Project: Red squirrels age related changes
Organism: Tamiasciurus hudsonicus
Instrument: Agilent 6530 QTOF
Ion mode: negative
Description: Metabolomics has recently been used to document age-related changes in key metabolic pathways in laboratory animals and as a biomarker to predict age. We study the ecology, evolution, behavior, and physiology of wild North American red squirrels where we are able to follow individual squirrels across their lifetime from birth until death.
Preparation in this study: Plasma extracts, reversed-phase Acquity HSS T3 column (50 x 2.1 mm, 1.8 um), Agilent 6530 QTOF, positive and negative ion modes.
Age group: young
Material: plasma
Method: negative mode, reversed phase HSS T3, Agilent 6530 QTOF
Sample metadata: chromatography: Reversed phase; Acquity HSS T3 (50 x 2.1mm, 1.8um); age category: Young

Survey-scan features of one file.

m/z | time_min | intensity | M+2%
377.444 | 22.59 | 1.4e3 | -
380.274 | 22.59 | 1.2e3 | -
225.061 | 22.59 | 1.0e3 | -
654.310 | 22.60 | 6.1e3 | -
508.342 | 22.60 | 4.7e3 | -
640.296 | 22.60 | 4.6e3 | -
393.291 | 22.60 | 4.2e3 | -
694.312 | 22.60 | 2.6e3 | -
772.326 | 22.60 | 2.4e3 | -
716.298 | 22.60 | 1.6e3 | -
985.663 | 22.60 | 1.5e3 | -
835.536 | 22.60 | 1.4e3 | -
766.309 | 22.60 | 1.4e3 | -
134.865 | 22.60 | 1.3e3 | -
469.268 | 22.60 | 1.2e3 | -
616.290 | 22.60 | 1.2e3 | -
762.300 | 22.60 | 1.1e3 | -
580.362 | 22.61 | 5.9e3 | -
217.952 | 22.61 | 3.3e3 | -
698.329 | 22.61 | 2.4e3 | -
593.275 | 22.61 | 2.4e3 | -
426.171 | 22.61 | 2.3e3 | -
463.297 | 22.61 | 2.2e3 | -
173.926 | 22.61 | 2.0e3 | -
834.525 | 22.61 | 1.2e3 | -
840.314 | 22.61 | 1.0e3 | -
451.342 | 22.62 | 5.1e3 | -
321.199 | 22.62 | 4.3e3 | -
599.507 | 22.62 | 2.4e3 | -
548.299 | 22.62 | 2.2e3 | -
538.348 | 22.62 | 2.1e3 | -
585.491 | 22.62 | 1.9e3 | -
255.229 | 22.62 | 1.1e3 | -
960.561 | 22.63 | 1.2e3 | -
556.319 | 22.63 | 1.0e3 | -
488.152 | 22.64 | 3.2e3 | -
450.300 | 22.64 | 2.4e3 | -
657.362 | 22.64 | 1.6e3 | -
695.350 | 22.64 | 1.6e3 | -
876.571 | 22.64 | 1.3e3 | -
552.574 | 22.64 | 1.3e3 | -
914.592 | 22.64 | 1.0e3 | -
437.192 | 22.64 | 5.4e3 | -
449.148 | 22.64 | 4.7e3 | -
464.311 | 22.64 | 4.2e3 | -
620.356 | 22.64 | 4.2e3 | -
430.147 | 22.64 | 3.0e3 | -
431.167 | 22.64 | 2.9e3 | -
439.121 | 22.64 | 2.8e3 | -
134.893 | 22.64 | 2.6e3 | -
381.171 | 22.64 | 2.5e3 | -
411.223 | 22.64 | 1.8e3 | -
429.088 | 22.64 | 1.7e3 | -
716.401 | 22.64 | 1.6e3 | -
642.375 | 22.64 | 1.3e3 | -
610.331 | 22.64 | 1.2e3 | -
353.143 | 22.64 | 1.2e3 | -
670.395 | 22.64 | 1.1e3 | -
728.405 | 22.64 | 1.1e3 | -
587.503 | 22.64 | 1.1e3 | -
440.141 | 22.64 | 1.0e3 | -
375.272 | 22.64 | 1.0e3 | -
401.145 | 22.65 | 5.8e3 | 20
693.408 | 22.65 | 2.9e3 | -
431.174 | 22.65 | 2.9e3 | -
420.118 | 22.65 | 2.7e3 | -
337.153 | 22.65 | 2.6e3 | -
949.628 | 22.65 | 2.1e3 | -
505.181 | 22.65 | 2.1e3 | -
441.123 | 22.65 | 2.1e3 | -
309.205 | 22.65 | 1.8e3 | -
455.150 | 22.65 | 1.8e3 | -
688.370 | 22.65 | 1.5e3 | -
461.327 | 22.65 | 1.4e3 | -
697.349 | 22.65 | 1.4e3 | -
499.165 | 22.65 | 1.3e3 | -
242.220 | 22.65 | 1.2e3 | -
478.132 | 22.65 | 1.2e3 | -
495.152 | 22.65 | 1.1e3 | -
416.167 | 22.65 | 1.1e3 | -
645.391 | 22.65 | 1.0e3 | -
686.366 | 22.66 | 4.3e3 | -
986.613 | 22.66 | 3.7e3 | -
744.372 | 22.66 | 3.7e3 | -
687.376 | 22.66 | 3.1e3 | -
373.312 | 22.66 | 2.6e3 | -
695.339 | 22.66 | 2.1e3 | -
882.545 | 22.66 | 1.6e3 | -
913.585 | 22.66 | 1.5e3 | -
717.547 | 22.66 | 1.1e3 | -
594.378 | 22.67 | 1.7e3 | -
401.291 | 22.67 | 1.4e3 | -
637.482 | 22.67 | 1.0e3 | -
561.335 | 22.68 | 5.7e3 | -
964.872 | 22.68 | 2.4e3 | -
657.511 | 22.68 | 2.0e3 | -
775.449 | 22.68 | 1.7e3 | -
709.358 | 22.68 | 1.1e3 | -
959.593 | 22.68 | 1.1e3 | -
636.488 | 22.69 | 2.8e3 | -
